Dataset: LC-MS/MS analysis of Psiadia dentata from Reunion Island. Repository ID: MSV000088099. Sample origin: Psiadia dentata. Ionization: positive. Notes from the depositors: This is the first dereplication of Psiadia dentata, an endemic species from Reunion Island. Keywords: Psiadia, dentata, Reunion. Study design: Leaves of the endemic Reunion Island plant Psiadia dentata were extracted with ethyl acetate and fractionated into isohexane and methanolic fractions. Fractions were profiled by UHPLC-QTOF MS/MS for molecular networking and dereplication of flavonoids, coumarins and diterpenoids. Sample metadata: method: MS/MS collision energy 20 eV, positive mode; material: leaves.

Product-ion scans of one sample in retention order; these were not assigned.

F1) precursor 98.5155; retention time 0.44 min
{55.055 = 7; 55.934 = 9; 56.050 = 8; 56.965 = 62; 72.936 = 10; 74.976 = 7; 79.018 = 9; 86.004 = 21; 87.004 = 100; 90.947 = 15; 92.985 = 9; 95.009 = 60; 96.009 = 27; 97.009 = 19}

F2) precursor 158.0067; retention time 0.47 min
{55.935 = 30; 74.931 = 7; 97.008 = 96; 106.992 = 35; 108.958 = 20; 116.976 = 10; 123.946 = 7; 125.003 = 100; 125.961 = 14; 126.970 = 7; 131.118 = 53; 131.974 = 8; 146.961 = 16; 153.957 = 15}

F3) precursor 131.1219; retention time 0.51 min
{55.935 = 9; 62.929 = 10; 70.066 = 15; 78.998 = 9; 84.081 = 7; 86.097 = 6; 88.076 = 35; 97.008 = 94; 99.004 = 13; 121.966 = 9; 122.019 = 9; 125.003 = 7; 129.102 = 6; 131.118 = 100}

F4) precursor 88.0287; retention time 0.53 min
{55.935 = 50; 56.965 = 100; 57.935 = 7; 72.937 = 25; 74.976 = 9; 81.938 = 22; 86.005 = 9; 86.061 = 6}

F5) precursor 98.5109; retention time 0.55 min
{55.053 = 14; 56.965 = 83; 63.998 = 8; 71.951 = 6; 72.937 = 19; 79.018 = 9; 86.004 = 21; 87.004 = 100; 88.023 = 27; 90.948 = 23; 92.986 = 8; 95.008 = 68; 96.009 = 29; 97.009 = 24}

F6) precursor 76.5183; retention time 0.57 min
{44.979 = 6; 45.988 = 7; 46.997 = 11; 56.966 = 13; 57.935 = 4; 61.011 = 6; 62.019 = 5; 63.998 = 100; 72.940 = 9; 74.931 = 5; 74.979 = 7}

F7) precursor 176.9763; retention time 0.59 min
{56.965 = 19; 91.054 = 44; 92.900 = 14; 106.992 = 14; 115.054 = 24; 117.070 = 100; 119.049 = 16; 125.003 = 47; 138.992 = 22; 146.932 = 17; 146.961 = 17; 149.011 = 14; 169.949 = 21; 174.985 = 37}

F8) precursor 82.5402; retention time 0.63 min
{56.965 = 100; 58.998 = 5; 60.958 = 2; 71.029 = 2; 71.952 = 14; 74.975 = 4; 77.008 = 4; 79.018 = 6; 80.034 = 3}

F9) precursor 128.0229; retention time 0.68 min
{55.935 = 15; 56.965 = 71; 70.065 = 9; 71.952 = 36; 78.997 = 10; 84.960 = 80; 88.076 = 22; 97.007 = 100; 102.970 = 19; 107.973 = 9; 118.034 = 10; 120.981 = 51; 123.014 = 25; 125.984 = 13}

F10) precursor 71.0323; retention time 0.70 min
{55.936 = 28; 56.966 = 85; 58.997 = 52; 63.928 = 15; 68.505 = 27; 68.525 = 53; 68.886 = 31; 71.029 = 100}

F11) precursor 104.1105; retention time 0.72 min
{45.034 = 9; 56.965 = 100; 58.066 = 12; 59.073 = 3; 60.081 = 49; 60.958 = 5; 74.975 = 7; 79.018 = 15; 86.022 = 4; 88.023 = 56; 97.007 = 14; 97.028 = 18; 97.984 = 3; 104.107 = 43}

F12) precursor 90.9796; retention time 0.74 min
{55.935 = 27; 56.965 = 73; 57.935 = 6; 58.998 = 15; 71.029 = 30; 72.937 = 27; 77.009 = 11; 80.034 = 38; 81.938 = 9; 82.013 = 14; 87.004 = 100; 88.023 = 19; 89.039 = 10}

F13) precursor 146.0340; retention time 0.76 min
{56.965 = 10; 58.066 = 11; 62.929 = 33; 64.927 = 13; 84.960 = 12; 97.007 = 22; 98.950 = 10; 99.091 = 87; 100.095 = 7; 112.099 = 8; 121.966 = 100; 122.019 = 42; 123.964 = 45; 138.992 = 21}

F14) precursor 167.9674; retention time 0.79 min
{56.965 = 5; 84.960 = 85; 97.008 = 8; 102.970 = 13; 120.023 = 4; 120.981 = 27; 125.986 = 5; 130.008 = 3; 136.046 = 4; 138.991 = 100; 143.997 = 5; 148.018 = 8; 157.001 = 4; 162.008 = 10}

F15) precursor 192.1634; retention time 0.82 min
{55.055 = 4; 59.049 = 22; 69.070 = 3; 70.065 = 5; 81.070 = 7; 96.081 = 5; 98.096 = 100; 99.100 = 7; 114.092 = 7; 116.107 = 21; 156.138 = 23; 174.149 = 58; 175.152 = 8; 192.160 = 28}

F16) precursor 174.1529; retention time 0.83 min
{58.065 = 7; 59.049 = 29; 70.065 = 8; 81.070 = 8; 84.960 = 10; 96.081 = 7; 98.096 = 86; 114.091 = 11; 116.107 = 24; 122.019 = 12; 138.992 = 9; 150.014 = 10; 156.138 = 29; 174.149 = 100}

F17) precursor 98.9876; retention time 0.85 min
{56.965 = 100; 58.065 = 7; 63.998 = 6; 79.018 = 20; 80.974 = 6; 86.004 = 14; 87.004 = 21; 88.023 = 45; 90.948 = 4; 95.009 = 36; 96.009 = 15; 97.008 = 10; 97.028 = 13; 98.984 = 48}

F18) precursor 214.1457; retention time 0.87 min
{84.960 = 95; 120.980 = 23; 125.986 = 27; 128.951 = 23; 131.929 = 34; 138.992 = 100; 143.997 = 22; 146.961 = 66; 149.941 = 70; 155.070 = 27; 162.008 = 30; 167.952 = 59; 169.950 = 28; 194.950 = 21}

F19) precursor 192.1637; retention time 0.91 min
{55.055 = 6; 58.065 = 4; 59.049 = 26; 70.065 = 6; 81.070 = 8; 96.081 = 5; 98.096 = 100; 99.100 = 7; 114.092 = 7; 116.107 = 22; 156.139 = 31; 174.149 = 72; 175.153 = 12; 192.160 = 39}

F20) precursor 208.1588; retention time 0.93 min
{59.049 = 15; 70.065 = 18; 74.060 = 8; 84.959 = 5; 88.076 = 10; 96.081 = 5; 132.102 = 19; 138.992 = 6; 146.118 = 100; 147.121 = 12; 150.112 = 18; 174.985 = 4; 184.970 = 5; 194.020 = 8}

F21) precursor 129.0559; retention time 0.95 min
{55.935 = 12; 56.050 = 11; 56.965 = 16; 62.929 = 5; 70.065 = 15; 78.997 = 8; 84.081 = 11; 84.960 = 5; 88.076 = 41; 97.007 = 100; 99.004 = 6; 113.107 = 9; 120.024 = 6; 125.004 = 8}

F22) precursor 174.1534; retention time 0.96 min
{59.049 = 38; 84.960 = 77; 90.903 = 44; 98.096 = 66; 114.092 = 70; 122.019 = 82; 125.003 = 45; 138.991 = 98; 144.935 = 52; 146.961 = 47; 149.941 = 52; 150.014 = 75; 167.951 = 53; 172.134 = 100}

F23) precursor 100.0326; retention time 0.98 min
{56.965 = 100; 60.044 = 4; 63.997 = 3; 74.975 = 7; 79.018 = 18; 86.004 = 3; 87.004 = 11; 88.023 = 51; 90.947 = 3; 92.987 = 4; 95.009 = 9; 96.010 = 5; 97.008 = 9; 97.028 = 20}

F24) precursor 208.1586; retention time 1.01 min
{45.034 = 6; 56.050 = 5; 58.065 = 4; 59.049 = 33; 70.065 = 48; 74.060 = 25; 86.096 = 4; 88.076 = 19; 96.081 = 9; 114.092 = 6; 132.102 = 19; 146.118 = 100; 147.121 = 11; 150.113 = 17}

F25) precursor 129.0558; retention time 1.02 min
{55.934 = 13; 56.050 = 10; 56.965 = 66; 70.065 = 21; 78.997 = 10; 84.081 = 10; 87.092 = 6; 88.076 = 44; 93.020 = 16; 97.007 = 100; 99.003 = 8; 113.107 = 8; 120.023 = 7; 125.003 = 7}

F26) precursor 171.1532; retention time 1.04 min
{56.965 = 34; 58.065 = 28; 78.997 = 27; 84.960 = 36; 90.903 = 27; 97.008 = 89; 98.096 = 53; 120.024 = 36; 122.020 = 38; 130.008 = 35; 138.992 = 44; 148.018 = 100; 149.941 = 25; 167.951 = 29}

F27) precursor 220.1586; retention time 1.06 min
{84.960 = 66; 98.097 = 47; 116.108 = 41; 138.991 = 90; 149.012 = 43; 153.006 = 76; 160.020 = 85; 167.023 = 51; 169.027 = 64; 174.149 = 69; 190.954 = 100; 202.144 = 45; 208.963 = 50; 220.156 = 43}

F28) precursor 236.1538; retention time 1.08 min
{58.961 = 39; 84.960 = 66; 87.044 = 65; 99.987 = 71; 117.997 = 47; 136.008 = 83; 138.992 = 40; 174.149 = 51; 181.039 = 48; 183.912 = 44; 203.938 = 100; 206.979 = 66; 207.055 = 38; 213.923 = 79}

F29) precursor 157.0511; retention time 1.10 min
{55.935 = 24; 56.965 = 10; 58.065 = 7; 74.931 = 8; 88.076 = 10; 97.008 = 86; 106.992 = 38; 108.958 = 16; 116.977 = 9; 125.003 = 100; 125.961 = 9; 131.118 = 56; 146.962 = 13; 153.956 = 12}

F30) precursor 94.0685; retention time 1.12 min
{51.024 = 18; 53.039 = 29; 56.965 = 67; 62.929 = 16; 71.029 = 84; 72.028 = 27; 77.038 = 31; 80.034 = 80; 81.034 = 16; 82.014 = 24; 83.038 = 19; 87.002 = 9; 89.040 = 17; 94.065 = 100}

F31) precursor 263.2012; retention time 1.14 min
{98.096 = 5; 116.106 = 4; 130.087 = 36; 156.139 = 22; 157.143 = 2; 174.149 = 100; 175.152 = 9; 261.131 = 10}

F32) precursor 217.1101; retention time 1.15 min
{84.960 = 23; 138.992 = 24; 146.961 = 17; 151.938 = 19; 160.020 = 15; 167.023 = 15; 169.025 = 19; 169.949 = 22; 182.136 = 20; 190.954 = 37; 199.149 = 36; 200.145 = 100; 208.962 = 17; 210.987 = 15}

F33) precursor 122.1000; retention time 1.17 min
{55.935 = 15; 56.965 = 48; 62.929 = 15; 72.937 = 17; 80.050 = 37; 86.004 = 25; 90.947 = 14; 95.009 = 73; 96.007 = 12; 97.008 = 22; 99.948 = 24; 108.958 = 100; 117.958 = 37; 122.097 = 61}

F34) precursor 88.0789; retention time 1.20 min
{46.066 = 20; 55.934 = 49; 56.965 = 100; 60.958 = 7; 65.039 = 6; 68.953 = 7; 72.938 = 37; 74.974 = 7; 81.937 = 14; 86.006 = 19; 86.096 = 8; 88.076 = 15}

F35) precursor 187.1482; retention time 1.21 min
{55.934 = 14; 58.065 = 20; 84.959 = 26; 98.097 = 9; 108.958 = 9; 121.966 = 100; 131.962 = 9; 131.975 = 11; 136.953 = 13; 138.991 = 35; 146.962 = 11; 154.963 = 9; 162.008 = 10; 187.144 = 15}

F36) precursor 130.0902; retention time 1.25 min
{55.935 = 12; 56.050 = 9; 56.965 = 14; 62.929 = 11; 70.065 = 18; 78.997 = 11; 84.081 = 13; 86.096 = 8; 88.076 = 58; 97.008 = 100; 99.004 = 14; 113.108 = 9; 121.966 = 8; 122.020 = 9}

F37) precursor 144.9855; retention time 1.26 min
{56.965 = 12; 58.065 = 13; 62.929 = 43; 64.927 = 15; 84.960 = 25; 86.060 = 15; 97.008 = 23; 98.950 = 12; 99.092 = 94; 112.100 = 12; 121.966 = 100; 122.019 = 35; 123.964 = 47; 138.992 = 37}

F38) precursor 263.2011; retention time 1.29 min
{84.960 = 2; 98.096 = 7; 116.107 = 3; 130.087 = 28; 131.090 = 3; 138.991 = 3; 156.139 = 19; 157.142 = 3; 174.149 = 100; 175.152 = 11; 261.131 = 9}

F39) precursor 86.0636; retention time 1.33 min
{45.034 = 4; 55.936 = 4; 56.049 = 7; 56.965 = 100; 60.958 = 7; 70.068 = 4; 71.931 = 5; 71.952 = 41; 74.975 = 6; 79.010 = 5; 79.974 = 5; 84.016 = 3; 84.045 = 9}

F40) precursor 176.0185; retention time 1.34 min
{56.965 = 38; 84.959 = 29; 91.054 = 54; 106.992 = 36; 117.069 = 100; 122.019 = 25; 125.002 = 74; 138.992 = 48; 143.050 = 27; 149.012 = 27; 151.939 = 33; 152.023 = 35; 167.023 = 32; 169.948 = 34}

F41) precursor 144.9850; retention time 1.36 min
{56.965 = 11; 58.065 = 11; 62.929 = 31; 64.927 = 14; 84.959 = 20; 97.008 = 15; 98.096 = 10; 99.092 = 73; 112.100 = 11; 120.981 = 12; 121.966 = 100; 122.020 = 29; 123.964 = 44; 138.992 = 35}

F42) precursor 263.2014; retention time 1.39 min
{57.070 = 2; 84.960 = 4; 98.096 = 8; 116.108 = 2; 130.087 = 33; 131.091 = 2; 138.991 = 3; 156.139 = 17; 174.149 = 100; 175.152 = 11; 255.921 = 3; 261.131 = 14}

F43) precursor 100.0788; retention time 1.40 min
{56.050 = 4; 56.965 = 100; 58.029 = 3; 74.975 = 7; 79.018 = 18; 87.005 = 9; 88.023 = 61; 90.947 = 3; 92.985 = 3; 95.009 = 8; 96.010 = 3; 97.008 = 8; 97.028 = 23; 100.076 = 7}

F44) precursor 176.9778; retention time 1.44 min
{56.965 = 33; 84.960 = 17; 91.054 = 43; 97.007 = 17; 106.992 = 27; 115.054 = 24; 117.070 = 100; 119.049 = 15; 121.966 = 15; 125.002 = 58; 138.991 = 29; 152.023 = 19; 167.023 = 22; 174.985 = 30}

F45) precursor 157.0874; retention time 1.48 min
{55.935 = 29; 78.997 = 7; 88.076 = 11; 97.008 = 88; 106.992 = 44; 108.958 = 14; 116.977 = 10; 125.003 = 100; 125.961 = 14; 126.969 = 8; 131.118 = 56; 131.975 = 7; 146.962 = 15; 153.956 = 11}

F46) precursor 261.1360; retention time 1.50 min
{84.960 = 12; 98.097 = 8; 109.102 = 10; 130.086 = 46; 138.992 = 14; 154.934 = 7; 156.139 = 25; 174.149 = 100; 175.153 = 7; 190.953 = 13; 208.964 = 6; 213.968 = 8; 255.921 = 11; 259.114 = 14}

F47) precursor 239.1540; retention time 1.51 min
{45.035 = 33; 55.935 = 40; 84.960 = 43; 89.060 = 48; 91.055 = 34; 107.086 = 36; 138.990 = 71; 167.022 = 31; 201.924 = 34; 203.939 = 95; 210.922 = 41; 213.923 = 100; 219.047 = 43; 219.933 = 48}

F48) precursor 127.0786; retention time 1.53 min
{55.935 = 26; 56.965 = 74; 62.019 = 7; 71.952 = 18; 78.997 = 13; 84.960 = 97; 97.007 = 100; 102.970 = 17; 107.973 = 6; 110.996 = 6; 111.994 = 8; 120.024 = 10; 120.980 = 48; 125.004 = 8}

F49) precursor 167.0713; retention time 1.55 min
{56.965 = 6; 84.960 = 82; 102.970 = 13; 116.966 = 3; 120.981 = 25; 121.065 = 2; 125.986 = 4; 138.992 = 100; 139.995 = 2; 141.970 = 2; 143.997 = 8; 150.975 = 3; 157.002 = 5; 162.008 = 13}

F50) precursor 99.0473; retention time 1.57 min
{53.039 = 17; 55.055 = 77; 56.965 = 100; 59.049 = 9; 71.049 = 9; 79.018 = 21; 86.004 = 9; 87.004 = 20; 88.023 = 65; 95.009 = 28; 96.009 = 13; 97.008 = 17; 97.029 = 24; 99.044 = 12}

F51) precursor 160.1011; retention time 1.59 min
{55.935 = 34; 56.965 = 10; 88.075 = 12; 97.007 = 100; 98.096 = 19; 106.992 = 31; 108.958 = 17; 116.976 = 10; 125.003 = 81; 125.960 = 17; 128.951 = 9; 131.118 = 77; 146.961 = 19; 153.956 = 13}

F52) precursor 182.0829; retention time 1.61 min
{56.965 = 11; 84.959 = 15; 97.969 = 45; 108.958 = 50; 113.964 = 49; 117.070 = 15; 126.969 = 27; 131.974 = 100; 138.992 = 24; 141.959 = 13; 148.978 = 16; 159.969 = 34; 174.986 = 16; 177.980 = 11}

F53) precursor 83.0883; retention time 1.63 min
{55.055 = 7; 55.935 = 5; 56.965 = 100; 60.958 = 3; 71.952 = 12; 74.975 = 10; 79.018 = 11}

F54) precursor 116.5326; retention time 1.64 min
{55.054 = 8; 55.935 = 8; 56.965 = 29; 58.065 = 19; 59.073 = 22; 72.081 = 17; 72.937 = 20; 74.931 = 12; 87.092 = 33; 90.947 = 25; 91.999 = 10; 97.008 = 53; 108.959 = 100; 110.960 = 7}

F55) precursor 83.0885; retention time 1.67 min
{55.935 = 5; 56.050 = 3; 56.965 = 100; 60.957 = 3; 65.996 = 3; 71.952 = 11; 74.975 = 4; 77.009 = 2; 77.016 = 2; 79.018 = 9}

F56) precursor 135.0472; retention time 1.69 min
{55.018 = 7; 55.055 = 9; 56.965 = 50; 64.927 = 18; 74.931 = 11; 79.022 = 11; 81.034 = 7; 91.054 = 100; 97.008 = 23; 97.992 = 9; 98.097 = 11; 100.948 = 7; 108.958 = 14; 123.963 = 14}

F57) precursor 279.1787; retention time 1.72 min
{69.070 = 3; 72.044 = 9; 81.070 = 3; 130.087 = 4; 138.991 = 3; 146.063 = 34; 194.020 = 10; 209.044 = 100; 210.047 = 11; 213.923 = 6; 228.908 = 7; 230.906 = 4; 231.932 = 3; 246.918 = 5}

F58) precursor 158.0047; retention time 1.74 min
{55.935 = 29; 56.965 = 6; 74.931 = 9; 88.076 = 9; 97.007 = 99; 106.992 = 37; 108.958 = 15; 116.976 = 10; 125.003 = 100; 125.961 = 12; 126.969 = 6; 131.118 = 59; 146.961 = 15; 153.956 = 15}

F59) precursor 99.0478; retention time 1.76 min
{53.039 = 10; 55.055 = 9; 56.965 = 100; 59.061 = 5; 72.937 = 4; 79.018 = 24; 86.003 = 6; 87.004 = 30; 88.023 = 59; 92.986 = 4; 95.009 = 22; 96.010 = 8; 97.009 = 12; 97.029 = 19}

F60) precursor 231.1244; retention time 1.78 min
{84.960 = 38; 120.980 = 21; 128.951 = 18; 136.008 = 20; 138.992 = 49; 146.961 = 20; 167.950 = 23; 181.036 = 20; 181.951 = 26; 208.955 = 27; 212.951 = 36; 219.054 = 18; 226.965 = 100; 228.961 = 37}

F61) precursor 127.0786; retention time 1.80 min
{55.935 = 21; 56.050 = 5; 56.965 = 64; 71.952 = 20; 78.997 = 7; 84.960 = 92; 97.007 = 100; 102.971 = 20; 107.973 = 6; 118.034 = 5; 120.024 = 7; 120.981 = 45; 123.014 = 8; 125.003 = 8}

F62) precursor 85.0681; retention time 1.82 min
{53.003 = 4; 55.935 = 6; 56.051 = 4; 56.965 = 100; 58.961 = 5; 59.051 = 4; 60.958 = 6; 64.954 = 4; 69.033 = 5; 71.029 = 6; 71.952 = 29; 72.015 = 4; 74.978 = 7; 82.013 = 4}

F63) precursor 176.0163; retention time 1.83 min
{56.965 = 38; 91.054 = 82; 106.992 = 31; 115.055 = 32; 117.070 = 100; 122.020 = 31; 125.003 = 87; 138.992 = 50; 146.932 = 28; 149.012 = 40; 150.013 = 27; 152.023 = 36; 167.022 = 33; 169.948 = 37}

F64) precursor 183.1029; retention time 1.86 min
{56.965 = 17; 84.960 = 46; 90.948 = 12; 97.969 = 55; 108.958 = 59; 113.964 = 36; 125.961 = 12; 126.969 = 27; 131.974 = 100; 138.991 = 50; 141.958 = 17; 148.977 = 18; 159.969 = 41; 180.017 = 15}

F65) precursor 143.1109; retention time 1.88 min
{56.965 = 18; 62.929 = 29; 71.049 = 21; 84.960 = 23; 85.065 = 14; 97.007 = 14; 108.958 = 21; 118.046 = 28; 121.966 = 100; 122.020 = 31; 126.969 = 13; 127.052 = 16; 131.962 = 12; 138.992 = 30}

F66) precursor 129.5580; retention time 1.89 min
{55.935 = 10; 56.050 = 6; 56.965 = 10; 58.065 = 6; 62.929 = 6; 70.066 = 11; 78.997 = 9; 84.081 = 8; 88.076 = 30; 97.007 = 100; 99.004 = 8; 120.023 = 5; 122.019 = 6; 125.002 = 6}

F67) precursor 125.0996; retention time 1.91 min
{55.935 = 6; 56.965 = 51; 67.054 = 5; 71.952 = 21; 72.938 = 8; 80.050 = 6; 84.959 = 100; 96.044 = 7; 102.970 = 17; 107.973 = 6; 108.958 = 28; 117.958 = 11; 120.980 = 47; 123.055 = 17}

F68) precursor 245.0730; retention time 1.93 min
{84.959 = 29; 120.981 = 15; 128.950 = 11; 138.991 = 39; 146.960 = 11; 161.010 = 12; 179.022 = 22; 181.053 = 11; 199.064 = 25; 217.075 = 100; 218.080 = 12; 221.070 = 24; 224.928 = 16; 235.085 = 28}

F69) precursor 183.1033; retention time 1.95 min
{56.965 = 12; 84.959 = 28; 97.968 = 55; 108.958 = 46; 113.963 = 37; 120.981 = 11; 126.969 = 30; 131.974 = 100; 138.991 = 46; 148.976 = 21; 149.984 = 11; 159.969 = 37; 162.007 = 11; 174.985 = 11}

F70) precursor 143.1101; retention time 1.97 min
{56.965 = 18; 62.929 = 32; 71.049 = 12; 84.960 = 21; 97.008 = 11; 108.958 = 22; 118.047 = 12; 120.023 = 8; 121.966 = 100; 122.019 = 32; 126.969 = 17; 127.052 = 7; 131.962 = 8; 138.991 = 34}

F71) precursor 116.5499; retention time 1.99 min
{55.055 = 10; 56.965 = 32; 58.065 = 29; 59.073 = 19; 60.044 = 8; 70.065 = 8; 72.081 = 22; 72.937 = 19; 74.931 = 16; 87.091 = 42; 90.947 = 13; 97.007 = 50; 105.038 = 9; 108.958 = 100}

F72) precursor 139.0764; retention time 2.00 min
{55.054 = 20; 56.965 = 85; 79.021 = 39; 80.945 = 37; 91.053 = 20; 105.039 = 21; 108.958 = 78; 109.041 = 23; 116.966 = 100; 118.046 = 84; 126.969 = 41; 127.052 = 46; 131.973 = 25; 134.976 = 17}

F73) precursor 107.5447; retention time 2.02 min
{55.935 = 3; 56.965 = 11; 72.937 = 3; 77.999 = 2; 86.006 = 6; 87.004 = 100; 90.948 = 2; 91.054 = 2; 94.012 = 3; 95.010 = 4; 96.009 = 54; 97.008 = 7; 99.948 = 4; 105.015 = 3}

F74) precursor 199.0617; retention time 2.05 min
{81.071 = 11; 91.054 = 26; 106.992 = 13; 125.002 = 34; 125.961 = 12; 128.951 = 48; 135.945 = 20; 146.961 = 100; 153.956 = 47; 155.071 = 10; 158.962 = 11; 174.984 = 19; 176.014 = 10; 176.971 = 28}

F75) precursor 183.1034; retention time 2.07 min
{56.965 = 18; 84.960 = 47; 97.969 = 66; 108.959 = 70; 113.964 = 55; 125.961 = 18; 126.969 = 48; 131.974 = 100; 138.992 = 66; 148.977 = 19; 152.024 = 13; 154.964 = 14; 159.969 = 51; 162.007 = 19}

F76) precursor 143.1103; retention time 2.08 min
{56.965 = 11; 62.929 = 31; 71.049 = 10; 84.960 = 19; 97.007 = 10; 98.950 = 10; 108.958 = 16; 118.046 = 10; 120.023 = 10; 120.981 = 10; 121.966 = 100; 122.019 = 34; 126.969 = 10; 138.992 = 30}

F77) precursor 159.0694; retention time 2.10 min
{55.935 = 23; 56.965 = 9; 57.034 = 7; 88.076 = 10; 97.008 = 98; 106.992 = 36; 108.958 = 14; 116.976 = 9; 125.002 = 100; 125.961 = 8; 131.118 = 57; 146.961 = 13; 150.969 = 7; 153.956 = 11}

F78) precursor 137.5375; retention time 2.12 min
{56.965 = 38; 79.021 = 13; 80.945 = 13; 91.054 = 100; 97.007 = 12; 97.991 = 6; 98.975 = 25; 107.050 = 6; 108.958 = 14; 116.966 = 37; 116.986 = 11; 126.968 = 11; 134.013 = 7; 134.996 = 16}

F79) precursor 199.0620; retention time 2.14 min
{55.934 = 11; 81.070 = 13; 91.054 = 25; 106.992 = 14; 117.935 = 13; 125.002 = 35; 128.951 = 52; 135.946 = 19; 146.961 = 100; 153.956 = 60; 155.070 = 12; 158.962 = 11; 174.985 = 15; 176.972 = 27}

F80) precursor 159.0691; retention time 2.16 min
{55.935 = 21; 56.965 = 6; 88.076 = 7; 97.007 = 100; 106.992 = 33; 108.958 = 13; 116.976 = 8; 125.002 = 85; 125.961 = 9; 126.968 = 6; 128.951 = 6; 131.118 = 54; 146.961 = 10; 153.956 = 8}

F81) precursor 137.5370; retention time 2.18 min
{56.965 = 37; 79.021 = 23; 80.945 = 16; 91.054 = 100; 92.057 = 10; 97.024 = 11; 98.977 = 8; 106.028 = 12; 108.959 = 17; 114.972 = 8; 116.966 = 53; 117.038 = 11; 126.044 = 16; 133.017 = 12}

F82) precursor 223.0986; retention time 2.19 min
{56.965 = 45; 81.069 = 35; 84.959 = 76; 93.070 = 52; 95.086 = 42; 98.975 = 49; 131.975 = 35; 138.991 = 100; 155.976 = 48; 159.969 = 85; 177.956 = 35; 184.970 = 39; 197.042 = 37; 198.993 = 50}

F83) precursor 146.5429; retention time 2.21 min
{56.965 = 21; 58.065 = 16; 62.929 = 34; 64.927 = 15; 97.007 = 15; 98.975 = 22; 99.092 = 100; 112.099 = 14; 116.987 = 12; 121.966 = 94; 122.019 = 29; 123.964 = 42; 134.996 = 14; 138.991 = 13}

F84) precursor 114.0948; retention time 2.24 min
{55.018 = 6; 55.054 = 17; 56.965 = 8; 67.054 = 8; 68.049 = 4; 69.070 = 35; 72.081 = 4; 73.065 = 7; 79.054 = 31; 86.097 = 3; 96.081 = 22; 97.065 = 7; 108.958 = 4; 114.092 = 100}

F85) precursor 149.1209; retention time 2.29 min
{45.034 = 29; 55.054 = 7; 56.965 = 33; 59.049 = 83; 60.045 = 5; 61.029 = 5; 73.065 = 100; 74.068 = 6; 98.975 = 81; 99.092 = 20; 116.986 = 27; 123.964 = 7; 134.997 = 38; 147.114 = 5}

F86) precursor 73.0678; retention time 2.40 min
{58.997 = 77; 60.957 = 88; 71.029 = 100}

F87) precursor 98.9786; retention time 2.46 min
{56.965 = 100; 71.952 = 27; 74.976 = 6; 79.018 = 4; 87.004 = 7; 88.024 = 6; 89.962 = 3; 92.986 = 9; 95.009 = 7; 97.009 = 5; 98.975 = 13}

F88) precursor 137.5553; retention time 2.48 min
{56.965 = 39; 61.028 = 2; 71.952 = 11; 74.975 = 3; 79.021 = 2; 91.054 = 18; 97.007 = 2; 98.975 = 100; 107.972 = 3; 116.986 = 36; 125.984 = 6; 134.997 = 56}

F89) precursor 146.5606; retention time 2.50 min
{56.965 = 19; 58.065 = 4; 60.045 = 5; 61.029 = 5; 62.929 = 12; 64.927 = 5; 84.960 = 3; 98.975 = 100; 99.092 = 27; 116.986 = 36; 121.966 = 24; 123.965 = 9; 134.996 = 54; 138.991 = 4}

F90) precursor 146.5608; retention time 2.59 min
{56.965 = 19; 58.065 = 3; 60.044 = 5; 61.028 = 5; 62.929 = 15; 64.927 = 5; 97.007 = 3; 98.975 = 100; 99.091 = 32; 116.986 = 42; 121.966 = 30; 123.964 = 13; 134.996 = 57; 138.991 = 4}

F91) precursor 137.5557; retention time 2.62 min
{56.965 = 43; 71.952 = 9; 74.976 = 3; 91.054 = 24; 92.058 = 2; 92.986 = 3; 97.008 = 3; 97.991 = 2; 98.975 = 100; 107.973 = 3; 110.997 = 2; 116.986 = 37; 125.983 = 7; 134.997 = 68}
